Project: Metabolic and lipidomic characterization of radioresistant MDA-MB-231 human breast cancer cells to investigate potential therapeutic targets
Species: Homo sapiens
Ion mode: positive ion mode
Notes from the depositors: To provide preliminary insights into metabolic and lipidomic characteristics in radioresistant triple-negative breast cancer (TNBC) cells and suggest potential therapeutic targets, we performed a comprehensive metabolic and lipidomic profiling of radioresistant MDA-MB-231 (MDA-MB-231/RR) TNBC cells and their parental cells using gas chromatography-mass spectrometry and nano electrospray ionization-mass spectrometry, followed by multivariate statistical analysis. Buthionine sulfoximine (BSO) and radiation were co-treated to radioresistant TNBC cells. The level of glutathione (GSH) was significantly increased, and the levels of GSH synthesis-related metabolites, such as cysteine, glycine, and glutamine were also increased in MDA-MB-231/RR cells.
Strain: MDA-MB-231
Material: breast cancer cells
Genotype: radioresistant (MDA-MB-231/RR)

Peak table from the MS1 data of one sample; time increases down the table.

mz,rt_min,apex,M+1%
626.3,1.52,2.7e4,-
898.6,1.52,2.4e4,-
630.9,1.52,2.4e4,-
536.9,1.52,2.1e4,-
1008.5,1.52,2.0e4,-
896.7,1.53,2.6e4,-
631.1,1.53,2.4e4,-
986.7,1.53,2.3e4,-
793.0,1.53,2.1e4,-
719.0,1.53,2.0e4,-
768.6,1.53,2.2e4,-
746.5,1.53,3.3e4,61
1168.3,1.53,2.6e4,-
834.3,1.53,2.5e4,-
895.4,1.53,2.5e4,-
624.1,1.53,2.2e4,-
596.9,1.53,2.2e4,-
826.6,1.53,2.1e4,-
550.8,1.53,2.0e4,-
591.0,1.53,3.3e4,-
815.2,1.53,3.2e4,-
640.7,1.53,2.5e4,-
1060.4,1.53,2.0e4,-
580.9,1.53,2.0e4,-
894.5,1.53,2.0e4,-
785.3,1.53,3.2e4,-
782.5,1.53,3.1e4,-
532.4,1.53,2.8e4,-
623.0,1.53,2.5e4,-
581.0,1.53,2.4e4,-
718.4,1.53,2.3e4,69
705.4,1.53,2.1e4,-
776.4,1.53,2.0e4,-
607.6,1.54,2.7e4,-
504.6,1.54,2.2e4,-
679.9,1.54,2.0e4,-
606.9,1.54,3.8e4,-
783.3,1.54,2.8e4,-
895.1,1.54,2.5e4,-
522.5,1.54,2.4e4,-
746.8,1.54,2.9e4,-
810.5,1.54,2.9e4,-
896.4,1.54,2.8e4,-
686.0,1.54,2.8e4,-
791.1,1.54,2.1e4,-
578.3,1.54,4.2e4,-
610.0,1.54,4.0e4,-
895.6,1.54,4.0e4,72
563.2,1.54,3.7e4,-
507.8,1.54,3.3e4,-
772.8,1.54,3.0e4,-
796.4,1.54,2.9e4,-
833.4,1.54,2.2e4,-
721.8,1.54,2.1e4,-
597.2,1.54,2.1e4,-
607.7,1.54,3.2e4,-
773.2,1.54,3.0e4,-
614.6,1.54,2.4e4,-
813.1,1.54,2.3e4,61
762.9,1.54,2.1e4,-
577.3,1.54,2.0e4,-
817.8,1.55,3.7e4,-
625.0,1.55,3.1e4,-
840.4,1.55,2.0e4,-
532.2,1.55,4.0e4,-
831.9,1.55,3.0e4,-
720.7,1.55,2.2e4,-
795.4,1.55,2.2e4,-
730.5,1.55,2.2e4,-
1036.1,1.55,2.7e4,-
508.8,1.55,2.7e4,-
744.4,1.55,2.2e4,61
774.9,1.55,3.3e4,-
895.1,1.55,2.9e4,-
684.1,1.55,2.8e4,-
794.8,1.55,2.6e4,-
641.4,1.55,2.3e4,-
614.1,1.55,2.3e4,-
823.1,1.55,2.1e4,-
706.7,1.55,2.1e4,-
467.2,1.55,2.0e4,-
576.8,1.55,4.1e4,-
805.1,1.55,3.9e4,-
707.6,1.55,2.3e4,-
821.4,1.55,2.3e4,-
749.3,1.55,2.0e4,-
643.0,1.55,2.0e4,-
598.2,1.55,2.0e4,-
762.1,1.56,3.9e4,36
820.9,1.56,3.7e4,-
703.5,1.56,3.2e4,-
1034.6,1.56,2.9e4,-
718.5,1.56,2.6e4,-
985.3,1.56,2.6e4,-
764.5,1.56,2.3e4,-
606.5,1.56,2.2e4,-
825.3,1.56,2.7e4,-
1015.4,1.56,2.1e4,-
1014.8,1.56,2.0e4,-
626.9,1.56,3.3e4,-
